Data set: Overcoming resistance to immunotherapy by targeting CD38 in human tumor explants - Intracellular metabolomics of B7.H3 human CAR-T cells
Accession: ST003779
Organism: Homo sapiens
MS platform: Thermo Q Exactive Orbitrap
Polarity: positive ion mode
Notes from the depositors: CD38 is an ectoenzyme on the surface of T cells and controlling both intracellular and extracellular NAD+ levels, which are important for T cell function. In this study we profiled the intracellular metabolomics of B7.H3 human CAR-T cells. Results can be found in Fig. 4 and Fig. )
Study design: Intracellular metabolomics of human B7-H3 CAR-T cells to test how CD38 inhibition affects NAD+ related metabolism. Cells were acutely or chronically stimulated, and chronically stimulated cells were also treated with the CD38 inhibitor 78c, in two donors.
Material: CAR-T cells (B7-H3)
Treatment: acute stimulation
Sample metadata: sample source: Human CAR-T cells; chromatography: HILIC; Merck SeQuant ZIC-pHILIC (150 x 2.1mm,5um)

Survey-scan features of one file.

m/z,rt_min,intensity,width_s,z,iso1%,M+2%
112.040,4.32,4.1e6,8,-,-,-
124.087,4.36,1.2e7,6,-,-,-
98.071,4.36,6.0e6,3,-,-,-
186.076,4.38,4.1e6,12,1,11,-
137.082,4.38,3.3e6,7,-,-,-
136.062,4.40,1.6e7,9,1,6,-
112.039,4.40,5.7e6,5,-,-,-
143.082,4.42,1.1e8,17,1,0,-
144.085,4.42,7.4e6,16,1,6,-
155.082,4.42,7.0e6,16,1,8,-
298.104,4.44,3.1e6,47,-,-,-
112.040,4.46,6.0e6,10,1,7,-
210.134,4.52,3.4e7,17,1,9,1
85.076,4.52,4.8e6,5,-,-,-
218.139,4.54,2.3e7,22,1,10,-
204.087,4.54,6.8e6,17,1,9,-
214.071,4.54,6.7e6,17,-,-,-
353.117,4.54,4.1e6,54,1,18,-
124.087,4.56,1.4e7,8,1,6,-
98.071,4.56,3.3e6,5,-,-,-
117.085,4.61,8.2e7,14,1,4,-
114.066,4.61,5.1e7,14,1,5,-
129.066,4.61,5.7e6,14,-,-,-
201.087,4.61,4.0e6,23,1,9,-
128.034,4.61,3.6e6,15,-,-,-
311.038,4.67,8.9e6,17,1,12,3
289.056,4.69,9.7e7,23,1,12,-
212.103,4.69,1.0e7,17,1,10,-
215.103,4.69,8.8e6,19,1,10,-
85.076,4.69,5.3e6,5,-,-,-
198.088,4.69,3.4e6,39,-,-,-
129.105,4.71,1.6e7,5,-,-,-
125.071,4.71,1.2e7,24,1,7,-
112.087,4.75,1.9e7,5,1,6,-
137.082,4.75,1.1e7,5,-,-,-
140.082,4.75,9.8e6,5,-,-,-
122.072,4.75,7.6e6,5,-,-,-
151.098,4.75,7.1e6,5,-,-,-
110.072,4.75,6.3e6,5,-,-,-
136.087,4.75,6.1e6,5,-,-,-
179.093,4.75,4.6e6,5,-,-,-
193.109,4.75,4.5e6,5,-,-,-
163.098,4.75,4.4e6,5,-,-,-
125.082,4.75,4.0e6,5,-,-,-
149.082,4.75,3.8e6,5,-,-,-
152.082,4.75,3.8e6,5,-,-,-
181.109,4.75,3.3e6,5,-,-,-
155.093,4.75,3.3e6,5,-,-,-
220.119,4.75,3.2e6,32,1,12,-
73.076,4.83,2.1e7,5,-,-,-
112.087,4.83,1.6e7,5,-,-,-
98.071,4.83,1.4e7,5,-,-,-
101.071,4.83,9.5e6,5,-,-,-
140.082,4.83,8.1e6,5,-,-,-
97.076,4.83,8.1e6,5,-,-,-
154.098,4.83,7.9e6,17,1,10,-
137.082,4.83,7.7e6,5,-,-,-
151.098,4.83,5.0e6,5,-,-,-
136.087,4.83,4.2e6,5,-,-,-
179.093,4.83,3.6e6,5,-,-,-
117.066,4.83,3.3e6,5,-,-,-
145.097,4.83,3.2e6,5,-,-,-
124.087,4.84,9.1e6,5,-,-,-
173.045,4.86,5.8e6,23,1,7,-
155.034,4.86,4.4e6,21,1,6,-
278.114,4.86,3.9e6,21,1,15,-
166.087,4.88,3.3e7,15,1,10,-
120.081,4.88,2.3e7,16,1,8,-
464.163,4.88,9.3e6,14,1,13,3
128.102,4.88,6.2e6,15,-,-,-
250.092,4.88,4.6e6,24,1,10,-
248.151,4.88,4.6e6,19,1,16,-
176.114,4.90,1.4e8,15,1,0,-
175.111,4.90,1.1e7,15,-,-,-
129.105,4.92,7.9e7,15,-,-,-
230.114,4.94,6.4e6,17,1,11,-
157.061,5.08,2.4e7,31,-,-,-
129.066,5.08,3.9e6,16,1,7,-
242.114,5.08,3.4e6,24,1,12,-
148.061,5.10,4.7e7,20,-,-,-
187.108,5.10,3.5e7,14,1,10,-
104.071,5.10,7.0e6,26,1,4,-
231.098,5.12,6.5e7,22,1,10,1
173.092,5.12,1.1e7,5,-,-,-
85.076,5.12,6.3e6,5,-,-,-
103.087,5.12,3.6e6,5,-,-,-
112.087,5.15,1.0e7,5,1,5,-
73.076,5.15,8.2e6,6,-,-,-
98.071,5.15,5.9e6,5,-,-,-
111.081,5.15,5.8e6,24,1,10,8
140.082,5.15,5.2e6,5,-,-,-
137.082,5.15,4.8e6,5,-,-,-
113.071,5.15,4.3e6,42,-,-,-
122.072,5.15,3.7e6,5,-,-,-
101.071,5.15,3.6e6,6,-,-,-
158.118,5.19,5.3e7,16,1,9,-
140.107,5.19,8.5e6,15,1,10,-
185.092,5.25,4.7e7,20,1,10,-
137.046,5.25,2.2e7,16,1,6,-
291.119,5.25,5.3e6,19,-,-,-
137.071,5.29,1.9e7,17,1,7,-
124.087,5.29,1.9e7,5,1,8,-
85.076,5.29,4.5e6,5,-,-,-
202.071,5.31,1.7e7,17,1,9,-
148.061,5.33,5.4e7,42,1,6,-
120.066,5.33,1.1e7,34,-,-,-
73.076,5.37,8.0e6,10,-,-,-
154.098,5.37,6.5e6,22,1,9,-
98.071,5.37,4.4e6,10,-,-,-
101.071,5.37,3.2e6,9,-,-,-
155.082,5.39,1.2e7,17,1,7,-
173.092,5.41,2.4e8,15,1,8,1
111.056,5.43,3.6e6,16,-,-,-
104.071,5.46,5.3e6,13,-,-,-
139.119,5.54,6.6e7,17,1,0,1
132.102,5.54,4.8e7,17,1,6,-
92.110,5.54,1.2e7,17,-,-,-
86.097,5.54,1.0e7,17,1,6,-
137.083,5.58,3.3e6,7,-,-,-
230.114,5.64,1.1e7,19,1,11,-
118.086,5.64,5.5e6,168,-,-,-
83.061,5.64,4.9e6,143,-,-,-
153.066,5.64,4.5e6,21,-,-,-
204.123,5.75,1.9e8,17,1,10,1
144.102,5.83,8.1e6,23,-,-,-
215.067,5.83,6.4e6,51,-,-,-
86.097,5.97,1.1e7,20,1,6,-
118.087,5.99,3.8e8,16,1,0,-
139.119,5.99,6.1e7,20,1,0,1
119.090,5.99,2.1e7,16,1,2,-
92.110,5.99,1.4e7,13,-,-,-
137.046,5.99,1.0e7,19,-,-,-
155.054,6.18,1.9e7,13,1,3,-
133.072,6.18,8.0e6,14,1,4,-
173.056,6.20,1.5e7,14,1,6,1
205.097,6.26,4.4e6,19,1,12,-
188.071,6.30,5.4e6,19,1,11,-
109.064,6.34,4.3e6,19,-,-,-
155.069,6.34,3.4e6,19,-,-,-
203.103,6.36,8.2e7,14,1,9,1
156.072,6.36,6.9e7,20,-,-,-
138.049,6.36,2.3e7,19,-,-,-
125.071,6.36,1.5e7,25,1,7,-
150.059,6.36,1.4e7,20,-,-,-
184.108,6.36,1.0e7,26,1,10,-
133.032,6.36,3.6e6,21,1,8,5
102.055,6.38,3.9e6,12,-,-,-
142.098,6.40,1.1e7,22,1,7,-
172.108,6.44,1.3e7,16,1,8,-
167.082,6.44,1.3e7,19,1,9,-
137.071,6.44,3.2e6,49,1,8,4
146.118,6.49,1.2e7,11,1,9,-
120.066,6.49,3.7e6,19,-,-,-
102.055,6.55,4.9e6,22,1,5,-
159.077,6.61,5.2e6,14,1,7,-
141.066,6.63,6.3e6,13,1,6,-
119.082,6.63,4.6e6,24,-,-,-
90.055,6.63,4.1e6,24,1,4,-
166.098,6.71,1.4e7,8,1,10,-
166.108,6.71,7.4e6,14,-,-,-
214.119,6.73,4.8e6,17,1,10,-
248.151,6.75,4.1e6,17,1,13,-
227.087,6.79,5.4e6,15,1,5,-
104.071,6.93,3.9e6,38,-,-,-
173.056,6.97,1.0e7,15,1,6,-
195.038,6.97,7.5e6,9,1,7,-
287.088,7.00,3.1e6,13,1,16,9
245.077,7.02,1.2e8,8,1,10,1
155.082,7.02,8.2e6,14,1,8,-
278.075,7.02,3.7e6,7,1,10,-
256.093,7.04,9.7e7,7,1,10,1
257.077,7.04,2.9e7,7,1,11,1
201.087,7.04,1.2e7,8,1,9,-
275.088,7.04,8.5e6,13,-,-,-
230.114,7.04,7.9e6,9,1,12,2
127.050,7.04,7.0e6,6,1,5,-
276.072,7.04,4.2e6,7,1,13,-
340.114,7.04,4.0e6,7,1,14,-
172.024,7.04,3.9e6,7,1,7,-
212.103,7.04,3.8e6,8,1,10,-
347.109,7.04,3.8e6,8,1,18,-
186.040,7.04,3.7e6,7,1,8,-
173.092,7.04,3.7e6,16,1,8,-
214.083,7.04,3.6e6,7,1,12,-
139.051,7.06,1.2e7,8,1,6,-
190.108,7.06,5.8e6,8,1,9,-
118.087,7.08,2.1e7,6,-,-,-
104.071,7.08,3.3e6,19,-,-,-
157.061,7.12,5.5e7,9,1,7,1
170.093,7.14,1.1e7,13,1,7,2
202.119,7.14,5.5e6,27,1,9,-
124.100,7.16,4.8e7,12,-,-,-
118.086,7.16,2.8e7,8,1,6,-
77.091,7.16,1.2e7,8,-,-,-
88.076,7.16,7.5e6,14,1,5,-
72.081,7.16,3.5e6,10,1,6,-
292.114,7.16,3.2e6,9,1,11,-
303.083,7.18,5.2e6,12,1,12,-
120.066,7.24,8.5e7,14,1,4,1
102.055,7.24,6.5e6,12,1,5,-
278.124,7.24,5.3e6,12,1,14,3
75.076,7.33,1.1e7,7,-,-,-
122.085,7.35,3.0e8,14,1,0,-
116.071,7.35,2.2e8,14,1,0,-
117.074,7.35,1.3e7,14,1,7,-
121.081,7.35,1.0e7,12,-,-,-
70.065,7.35,4.8e6,14,1,6,-
241.155,7.45,3.3e6,17,1,12,-
257.077,7.49,1.3e7,13,1,10,-
175.072,7.49,3.8e6,17,1,7,-
279.059,7.51,5.1e6,12,1,12,-
247.093,7.53,2.8e7,14,1,11,2
263.076,7.54,2.6e7,21,-,-,-
245.066,7.54,8.8e6,20,-,-,-
256.093,7.56,5.2e8,15,1,11,1
212.103,7.56,5.1e7,15,1,10,-
166.098,7.56,6.3e6,17,1,13,-
257.090,7.56,4.5e6,15,-,-,-
118.086,7.58,8.1e6,22,-,-,-
184.108,7.58,7.6e6,16,1,10,-
104.071,7.58,3.7e6,13,-,-,-
136.076,7.60,5.0e6,14,1,10,-
182.082,7.62,1.7e7,14,1,10,-
130.068,7.62,5.1e6,8,-,-,-
165.055,7.62,4.2e6,14,1,12,-
192.109,7.64,6.5e7,14,-,-,-
145.100,7.64,1.5e7,14,-,-,-
174.085,7.64,1.4e7,14,-,-,-
187.072,7.64,5.3e6,17,1,10,-
191.106,7.66,4.1e6,14,-,-,-
83.061,7.66,3.8e6,86,-,-,-
116.071,7.70,5.6e6,8,-,-,-
189.087,7.72,9.8e6,12,1,8,-
171.077,7.72,4.8e6,13,1,7,-
217.082,7.74,1.6e7,17,1,9,1
202.119,7.74,9.8e6,16,1,9,2
120.066,7.74,5.4e6,14,-,-,-
206.103,7.74,4.9e6,17,1,9,-
162.120,7.81,3.2e6,14,-,-,-
162.113,7.85,5.1e8,14,1,8,1
160.134,7.87,8.9e6,13,1,9,6
104.071,7.87,6.1e6,17,-,-,-
146.118,7.91,5.5e7,13,1,7,-
89.035,7.91,6.9e6,9,-,-,-
144.102,7.93,8.4e6,13,1,9,-
274.104,7.97,6.6e7,17,1,11,1
230.114,7.97,1.1e7,19,1,11,-
156.029,7.99,3.7e6,13,1,7,-
104.071,8.01,8.1e6,36,-,-,-
155.045,8.07,1.1e7,13,1,7,-
195.038,8.07,7.3e6,13,1,6,-
229.082,8.07,4.6e6,17,1,9,-
175.108,8.07,4.4e6,14,1,8,-
118.086,8.12,8.2e6,45,-,-,-
168.077,8.16,8.0e6,12,1,8,-
219.098,8.16,7.7e6,14,1,10,-
166.054,8.20,1.5e7,10,1,6,-
232.082,8.20,4.8e6,12,1,10,-
172.067,8.24,3.6e7,13,-,-,-
154.044,8.24,3.6e6,13,-,-,-
203.067,8.32,2.6e7,9,1,8,-
185.056,8.32,9.9e6,9,1,8,-
167.045,8.32,3.9e6,9,-,-,-
187.072,8.34,1.5e7,10,1,8,-
247.093,8.34,8.7e6,13,1,10,-
74.097,8.36,4.7e6,16,1,5,-
277.103,8.37,1.5e7,16,1,11,2
178.071,8.37,3.2e6,9,-,-,-
234.077,8.37,3.2e6,59,-,-,-
214.071,8.39,1.6e7,12,1,10,-
247.058,8.39,5.9e6,9,1,8,-
229.082,8.41,4.9e6,14,1,10,-
217.082,8.47,1.7e7,10,1,9,1
132.102,8.47,1.2e7,59,-,-,-
155.045,8.47,9.9e6,10,1,7,-
258.110,8.47,7.9e6,13,1,9,2
403.147,8.47,4.5e6,13,1,17,-
244.082,8.49,6.0e7,9,1,11,1
114.092,8.51,3.8e6,62,1,7,-
212.096,8.53,8.2e7,22,1,7,4
239.139,8.55,4.3e6,23,1,13,-
202.035,8.57,1.5e7,9,1,8,1
230.114,8.57,5.6e6,14,1,11,-
185.056,8.57,5.5e6,8,1,8,-
156.029,8.57,4.6e6,18,1,7,-
319.078,8.59,5.3e6,14,1,14,3
192.051,8.64,1.0e7,17,1,7,-
219.098,8.66,6.2e6,15,1,8,-
713.068,8.72,1.5e7,12,1,9,81
711.071,8.72,1.2e7,12,1,9,-
709.074,8.72,6.0e6,12,1,6,-
340.048,8.72,3.6e6,12,-,-,-
717.062,8.74,6.7e6,12,1,6,47
338.051,8.74,4.5e6,12,-,-,-
446.054,8.74,4.3e6,12,-,-,-
499.058,8.74,4.2e6,12,-,-,-
444.057,8.74,3.9e6,12,-,-,-
501.055,8.74,3.2e6,12,-,-,-
302.071,8.76,3.6e6,12,-,-,-
120.066,8.78,1.6e7,8,1,4,-
118.079,8.78,1.0e7,3,-,-,-
165.088,8.80,1.1e8,13,1,4,1
125.076,8.80,1.9e7,7,-,-,-
233.077,8.80,5.1e6,13,-,-,-
156.077,8.82,2.1e7,10,1,6,-
440.062,8.82,1.8e7,5,1,16,-
446.160,8.82,7.1e6,6,1,16,-
439.066,8.82,4.0e6,6,-,-,-
110.072,8.82,3.9e6,9,-,-,-
164.085,8.82,3.3e6,24,-,-,-
118.079,8.83,1.7e7,25,-,-,-
255.109,8.83,3.5e6,20,1,19,-
362.084,8.85,5.5e7,9,1,11,3
361.088,8.85,1.3e7,9,-,-,-
184.074,8.85,9.0e6,14,1,5,-
262.103,8.85,7.8e6,8,2,20,-
118.086,8.85,4.7e6,18,-,-,-
258.110,8.87,1.5e9,14,1,9,1
104.107,8.87,8.9e7,5,-,-,-
441.164,8.87,4.8e7,14,1,20,4
336.088,8.87,2.2e7,11,1,11,3
284.107,8.87,1.3e7,10,1,8,-
259.108,8.87,5.4e6,15,-,-,-
125.000,8.87,4.8e6,7,-,-,-
109.076,8.87,4.4e6,26,1,9,-
283.110,8.87,3.2e6,10,-,-,-
132.077,8.89,1.5e8,14,1,0,1
280.092,8.89,2.7e7,13,1,8,-
133.080,8.89,6.1e6,15,1,14,-
515.214,8.89,5.0e6,8,1,22,-
258.099,8.91,9.1e6,13,-,-,-
125.000,8.91,5.0e6,8,-,-,-
94.062,8.95,6.4e6,5,-,-,-
432.144,8.95,3.8e6,8,1,12,-
132.066,8.99,3.8e7,13,1,5,-
90.055,8.99,6.2e6,10,-,-,-
94.062,9.01,9.9e6,6,-,-,-
129.066,9.01,6.5e6,10,1,7,-
104.107,9.05,4.1e8,11,1,0,-
90.055,9.06,4.4e6,9,-,-,-
83.061,9.06,3.2e6,21,-,-,-
165.088,9.10,7.8e7,10,1,0,-
275.088,9.10,1.4e7,14,1,11,-
273.120,9.10,3.6e6,12,1,11,-
104.107,9.12,3.7e8,9,1,7,-
118.086,9.14,5.1e6,10,-,-,-
120.066,9.18,5.5e6,9,1,4,-
170.058,9.18,5.4e6,13,1,5,-
84.045,9.18,3.6e6,5,-,-,-
146.093,9.20,1.6e7,12,1,5,-
348.071,9.20,4.3e6,12,1,12,-
197.092,9.24,1.0e7,19,1,11,-
214.119,9.24,3.4e6,20,1,12,-
169.059,9.26,4.9e6,7,1,4,-
228.098,9.28,3.7e6,14,1,11,-
147.077,9.30,2.3e8,13,1,0,1
130.050,9.30,2.0e8,13,1,6,1
249.108,9.30,4.1e7,17,1,10,-
148.080,9.30,1.3e7,12,1,1,-
84.045,9.30,9.4e6,12,1,4,-
664.118,9.30,8.3e6,13,1,25,6
171.077,9.30,6.3e6,12,1,8,-
123.056,9.37,7.5e6,15,1,6,-
126.022,9.39,7.7e7,12,1,2,5
133.061,9.45,1.3e7,9,1,5,-
423.112,9.45,1.2e7,13,-,-,-
104.071,9.47,1.4e7,5,-,-,-
104.107,9.49,2.4e7,10,-,-,-
90.055,9.49,3.9e6,10,-,-,-
132.102,9.51,1.6e7,128,1,6,-
95.061,9.51,1.5e7,24,-,-,-
114.092,9.51,4.8e6,150,-,-,-
112.087,9.53,5.4e6,23,1,6,-
139.087,9.53,3.2e6,24,1,9,-
104.071,9.55,2.6e7,5,1,5,-
263.088,9.55,1.4e7,9,1,11,2
274.104,9.57,9.0e6,19,1,10,2
118.086,9.58,7.6e6,31,-,-,-
87.044,9.58,5.8e6,10,1,4,-
86.060,9.58,5.6e6,10,1,4,-
144.077,9.58,4.9e6,16,1,6,-
302.099,9.62,5.1e6,16,1,11,-
162.076,9.64,3.5e6,14,1,5,-
308.091,9.72,3.2e7,10,1,10,4
311.095,9.72,1.0e7,12,1,8,4
399.145,9.72,3.9e6,10,1,17,-
330.073,9.72,3.8e6,12,1,13,4
110.057,9.72,3.8e6,10,-,-,-
102.055,9.78,4.2e6,5,-,-,-
216.063,9.80,9.0e6,10,1,5,-
148.061,9.85,2.1e8,13,1,6,1
154.075,9.85,1.6e7,13,-,-,-
84.045,9.85,1.0e7,12,1,4,-
102.055,9.85,7.6e6,9,1,5,-
184.074,9.87,7.7e8,13,1,6,1
130.050,9.87,6.5e7,9,1,5,1
262.051,9.87,3.6e7,15,1,4,3
206.056,9.87,1.0e7,14,1,7,-
125.071,9.87,8.3e6,10,-,-,-
367.140,9.87,7.4e6,9,1,12,-
